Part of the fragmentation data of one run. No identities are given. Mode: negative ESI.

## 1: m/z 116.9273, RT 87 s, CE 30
90.008 (1), 99.925 (22), 116.927 (100)

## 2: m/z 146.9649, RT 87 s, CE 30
88.341 (92), 114.604 (92), 119.750 (98), 138.895 (100)

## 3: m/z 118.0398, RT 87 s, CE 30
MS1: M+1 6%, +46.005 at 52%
91.029 (83), 100.925 (70), 118.040 (100)

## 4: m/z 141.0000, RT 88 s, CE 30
141.019 (100), 141.044 (98)

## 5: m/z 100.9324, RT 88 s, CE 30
99.925 (84), 100.932 (100), 100.967 (3)

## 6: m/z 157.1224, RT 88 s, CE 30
93.052 (2), 98.938 (31), 113.925 (94), 114.933 (5), 130.040 (3), 157.122 (100)

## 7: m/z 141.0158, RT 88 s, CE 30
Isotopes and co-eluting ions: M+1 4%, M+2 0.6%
77.597 (63), 82.574 (56), 85.878 (53), 113.321 (58), 141.019 (100)

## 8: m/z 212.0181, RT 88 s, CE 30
92.049 (32), 134.027 (5), 136.043 (23), 141.000 (30), 146.097 (46), 148.112 (100), 156.011 (25)

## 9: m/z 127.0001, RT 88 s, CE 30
80.864 (93), 99.966 (100)

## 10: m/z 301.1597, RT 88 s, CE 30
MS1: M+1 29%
218.951 (1), 220.776 (1), 286.136 (1), 301.160 (100)

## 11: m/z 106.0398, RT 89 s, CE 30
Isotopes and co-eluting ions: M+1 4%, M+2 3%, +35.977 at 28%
79.904 (2), 86.873 (2), 90.884 (3), 91.943 (2), 93.043 (2), 94.896 (2), 95.858 (2), 99.127 (2), 104.104 (2), 106.040 (100)

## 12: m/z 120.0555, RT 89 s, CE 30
94.113 (6), 120.056 (100)

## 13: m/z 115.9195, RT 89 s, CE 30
73.008 (9), 89.013 (45), 99.925 (28), 115.919 (100)

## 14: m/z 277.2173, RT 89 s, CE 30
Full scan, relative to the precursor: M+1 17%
116.927 (10), 224.160 (2), 231.176 (2), 256.868 (2), 277.217 (100)

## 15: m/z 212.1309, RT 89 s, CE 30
92.049 (29), 134.027 (5), 136.043 (20), 141.001 (28), 146.096 (48), 148.112 (100), 156.011 (20)

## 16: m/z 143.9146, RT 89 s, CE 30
72.093 (3), 99.925 (100), 110.112 (3), 143.915 (11)

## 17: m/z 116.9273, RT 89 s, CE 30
90.008 (2), 99.925 (24), 116.927 (100)

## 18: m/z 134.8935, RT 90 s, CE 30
89.962 (1), 99.924 (2), 104.887 (1), 134.894 (100)

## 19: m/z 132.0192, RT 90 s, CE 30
77.013 (100), 91.029 (78), 104.846 (44)

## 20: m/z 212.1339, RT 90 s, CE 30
92.049 (29), 136.043 (25), 141.001 (29), 146.096 (46), 148.112 (100), 156.011 (20)

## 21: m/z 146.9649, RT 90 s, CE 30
75.853 (90), 90.528 (100), 121.376 (99)

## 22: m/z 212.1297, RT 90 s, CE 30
92.049 (35), 136.043 (23), 141.001 (33), 146.096 (51), 148.112 (100), 156.012 (26)

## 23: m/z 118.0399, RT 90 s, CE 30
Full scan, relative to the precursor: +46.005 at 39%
91.029 (24), 100.925 (55), 118.040 (100)

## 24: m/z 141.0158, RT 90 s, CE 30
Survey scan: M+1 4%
85.046 (24), 89.033 (26), 100.953 (24), 141.020 (100)

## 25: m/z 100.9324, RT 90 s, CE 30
99.925 (69), 100.932 (100), 100.966 (1)

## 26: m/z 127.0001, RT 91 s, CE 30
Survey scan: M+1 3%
110.810 (100)

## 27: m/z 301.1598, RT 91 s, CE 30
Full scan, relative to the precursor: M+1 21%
108.133 (1), 193.211 (1), 301.160 (100)

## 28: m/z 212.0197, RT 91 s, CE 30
92.049 (28), 136.043 (20), 141.000 (33), 146.097 (47), 148.112 (100), 156.012 (17)

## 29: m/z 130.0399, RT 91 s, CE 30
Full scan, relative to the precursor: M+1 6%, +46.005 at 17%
70.849 (13), 89.013 (24), 91.418 (15), 121.469 (14), 130.040 (100)

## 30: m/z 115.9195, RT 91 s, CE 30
89.013 (65), 99.925 (10), 115.920 (100)

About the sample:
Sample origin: Homo sapiens
Acquired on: Thermo Q Exactive HF hybrid Orbitrap
Treatment: fatty acid supplementation
Material: iPSC-derived cardiomyocytes
Time: 12 days
Genotype: HADHA mutant
Mass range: lowmz
Method: reversed phase C18, negative mode
Data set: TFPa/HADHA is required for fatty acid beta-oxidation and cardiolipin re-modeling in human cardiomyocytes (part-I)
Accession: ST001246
